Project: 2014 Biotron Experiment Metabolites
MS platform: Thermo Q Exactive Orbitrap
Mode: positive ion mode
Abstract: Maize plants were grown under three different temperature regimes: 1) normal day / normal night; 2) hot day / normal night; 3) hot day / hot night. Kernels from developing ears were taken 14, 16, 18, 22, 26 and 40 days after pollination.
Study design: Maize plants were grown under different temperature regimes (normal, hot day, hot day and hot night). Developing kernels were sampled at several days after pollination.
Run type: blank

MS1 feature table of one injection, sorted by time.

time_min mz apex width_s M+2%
12.36 120.0449 5.0e4 10 -
12.36 82.0226 5.0e4 3 -
12.36 112.0398 4.8e4 16 -
12.36 272.2589 4.0e4 6 -
12.36 227.2009 3.8e4 4 -
12.36 83.0528 1.4e5 2 -
12.36 296.2584 3.9e4 5 -
12.37 83.0409 1.6e5 7 -
12.37 101.0606 6.3e4 3 -
12.38 285.2042 5.9e4 4 -
12.38 480.3096 4.8e4 9 -
12.38 218.1304 4.5e4 8 -
12.38 280.2487 4.2e4 4 -
12.39 244.2636 6.4e4 13 -
12.39 102.0457 5.4e4 7 -
12.39 226.9517 2.2e5 302 -
12.39 336.2512 1.9e5 6 -
12.39 542.3231 9.1e4 18 -
12.39 314.2694 6.8e4 6 -
12.39 288.2898 5.2e4 7 -
12.39 271.2271 4.1e4 6 -
12.39 85.0678 3.6e4 6 -
12.40 126.0776 9.9e4 3 -
12.40 279.6474 9.8e4 14 -
12.40 315.2534 4.3e4 7 -
12.40 82.0227 5.3e4 2 -
12.41 313.2376 5.7e4 6 -
12.41 279.2324 4.8e4 6 -
12.43 101.0608 6.1e4 1 -
12.44 423.2356 4.3e4 16 -
12.44 101.0450 4.3e4 31 -
12.45 376.2025 4.4e4 23 -
12.45 413.2885 3.9e4 3 -
12.45 102.0458 4.3e4 7 -
12.46 206.0966 2.0e5 14 -
12.46 331.2244 5.7e4 21 -
12.47 126.0778 1.0e5 6 -
12.47 144.1135 6.5e4 69 -
12.47 110.5223 3.3e5 11 -
12.47 171.1382 9.5e4 12 -
